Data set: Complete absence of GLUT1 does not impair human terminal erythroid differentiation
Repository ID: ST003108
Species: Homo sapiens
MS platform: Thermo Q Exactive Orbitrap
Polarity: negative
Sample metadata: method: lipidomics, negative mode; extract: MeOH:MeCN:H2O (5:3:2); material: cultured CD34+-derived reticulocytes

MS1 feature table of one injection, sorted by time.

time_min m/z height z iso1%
4.75 239.9457 2.6e4 - -
4.75 182.9207 2.4e4 - -
4.75 307.9980 2.4e4 - -
4.75 240.9784 2.4e4 - -
4.75 172.9572 2.3e4 - -
4.75 481.9834 2.2e4 - -
4.75 174.0013 1.8e4 - -
4.75 365.9565 1.8e4 - -
4.75 217.9008 1.6e4 - -
4.75 832.5129 1.5e4 - -
4.75 387.0628 1.5e4 - -
4.76 282.9485 5.4e4 - -
4.76 305.0599 3.8e4 - -
4.76 345.0159 3.4e4 - -
4.76 154.9464 2.7e4 - -
4.76 320.9717 2.5e4 - -
4.76 144.0268 2.3e4 - -
4.76 181.0089 2.3e4 - -
4.76 263.0129 2.3e4 - -
4.76 761.5830 2.1e4 - -
4.76 171.0266 2.0e4 - -
4.76 285.9230 1.9e4 - -
4.76 460.2450 1.7e4 - -
4.76 364.9514 1.7e4 - -
4.76 196.9938 1.6e4 - -
4.76 427.0189 1.5e4 - -
4.77 176.9486 3.3e4 - -
4.77 236.9161 3.1e4 - -
4.77 183.0041 2.8e4 - -
4.77 156.9420 2.3e4 - -
4.77 244.9529 1.6e4 - -
4.77 161.0994 1.6e4 - -
4.77 272.8837 1.5e4 - -
4.77 817.1572 9.9e3 - -
4.77 199.8966 6.3e4 - -
4.77 274.8795 5.1e4 - -
4.77 201.8923 2.9e4 - -
4.77 1366.1437 1.6e4 - -
4.77 178.9442 1.4e4 - -
4.77 227.9896 1.2e4 - -
4.78 277.8745 5.0e4 - -
4.78 278.8713 2.9e4 - -
4.78 1138.1200 2.9e4 - -
4.78 1138.2867 2.8e4 - -
4.78 297.1345 8.6e3 - -
4.79 160.9730 5.3e4 - -
4.79 482.2547 2.9e4 2 55
4.79 387.9564 1.9e4 - -
4.79 142.9431 1.8e4 - -
4.79 1365.9448 1.7e4 - -
4.79 245.0668 1.5e4 - -
4.79 271.1554 1.1e4 - -
4.79 285.1710 1.1e4 - -
4.79 343.1399 9.6e3 - -
4.79 196.9010 1.4e5 - -
4.79 226.9943 4.7e4 - -
4.79 213.0765 3.8e4 - -
4.79 145.0496 3.5e4 - -
4.79 263.0717 2.7e4 - -
4.79 197.9010 2.6e4 - -
4.79 189.0762 1.5e4 - -
4.79 303.1087 1.5e4 - -
4.79 139.0221 1.4e4 - -
4.79 289.0933 1.3e4 - -
4.79 303.1452 1.3e4 - -
4.79 209.1543 1.2e4 - -
4.79 243.1965 1.0e4 - -
4.80 231.0872 1.1e5 1 12
4.80 380.2576 6.8e4 1 23
4.80 376.2261 6.4e4 1 23
4.80 201.0763 3.4e4 - -
4.80 410.9877 2.3e4 - -
4.80 263.0354 2.2e4 - -
4.80 247.0823 2.2e4 - -
4.80 217.0714 1.7e4 - -
4.80 317.1245 1.5e4 - -
4.80 185.0449 1.4e4 - -
4.80 834.5296 1.2e4 - -
4.80 215.0558 1.2e4 - -
4.80 301.2023 1.2e4 - -
4.80 175.0604 1.2e4 - -
4.80 233.1030 1.0e4 - -
4.80 343.1764 8.3e3 - -
4.81 328.9846 3.2e4 - -
4.81 131.0338 2.8e4 - -
4.81 160.9784 2.0e4 - -
4.81 261.0982 1.5e4 - -
4.81 275.1140 1.4e4 - -
4.81 164.8882 1.2e4 - -
4.81 392.2576 1.1e4 - -
4.81 267.1968 1.1e4 - -
4.81 189.0397 1.0e4 - -
4.81 260.1657 1.0e4 - -
4.81 221.0244 1.1e5 - -
4.81 221.0608 2.4e4 - -
4.81 331.9591 1.8e4 - -
4.81 406.2731 1.4e4 - -
4.81 331.9954 1.0e4 - -
4.81 182.9496 1.0e4 - -
4.82 808.5145 2.2e4 1 59
4.82 203.0556 1.8e4 - -
4.82 411.0241 1.3e4 - -
4.82 836.5446 1.2e4 - -
4.82 255.2464 1.0e4 - -
4.82 166.0218 9.9e3 - -
4.82 838.5592 9.5e3 - -
4.82 267.1602 8.8e3 - -
4.82 199.0606 8.3e3 - -
4.83 246.9811 3.8e4 - -
4.83 179.0134 3.2e4 - -
4.83 340.9406 1.8e4 - -
4.83 329.0209 1.7e4 - -
4.83 289.9485 1.0e4 - -
4.83 282.2521 3.3e4 - -
4.83 352.9458 1.7e4 - -
4.83 417.3226 1.1e4 - -
4.83 877.1435 1.1e4 - -
4.83 229.1807 1.0e4 - -
4.83 219.1751 9.6e3 - -
4.83 261.1498 9.1e3 - -
4.83 355.9204 8.0e3 - -
4.84 247.0175 2.0e4 - -
4.84 307.1555 7.9e3 - -
4.85 255.2221 1.3e4 - -
4.85 297.2800 9.5e3 - -
4.85 334.9337 9.4e3 - -
4.85 279.1604 8.4e3 - -
4.85 270.9427 1.2e4 - -
4.85 283.2582 8.1e3 - -
4.86 254.2207 1.1e4 - -
4.86 275.1656 1.1e4 - -
4.86 1086.1288 9.2e3 - -
4.86 251.1652 8.2e3 - -
4.86 248.1737 8.0e3 - -
4.86 1179.1782 6.7e3 - -
4.87 255.2465 1.1e4 - -
4.87 249.9557 1.1e4 - -
4.87 200.1368 7.9e3 - -
4.87 364.9609 9.8e3 - -
4.87 325.1659 6.2e3 - -
4.87 242.1842 6.0e3 - -
4.88 308.9162 8.8e3 - -
4.88 177.0913 8.4e3 - -
4.88 367.2128 7.3e3 - -
4.89 285.9324 9.0e3 - -
4.89 816.1795 8.2e3 - -
4.89 265.1811 7.1e3 - -
4.89 209.0815 8.5e3 - -
4.89 506.9915 8.1e3 - -
4.89 310.1749 7.4e3 - -
4.90 1157.1682 1.3e4 - -
4.90 299.0063 7.9e3 - -
4.90 232.1786 6.6e3 - -
4.91 561.9079 8.0e3 - -
4.91 192.9108 7.5e3 - -
4.91 1098.2012 6.7e3 - -
4.91 127.0752 6.0e3 - -
4.91 237.1495 7.2e3 - -
4.92 202.0716 7.1e3 - -
4.92 198.0879 7.0e3 - -
4.92 147.9619 5.8e3 - -
4.93 877.1248 1.1e4 - -
4.93 316.9791 7.5e3 - -
4.95 167.0369 6.3e3 - -
4.96 173.0923 7.3e3 - -
4.97 1087.1283 8.5e3 - -
4.97 1119.2080 6.1e3 - -
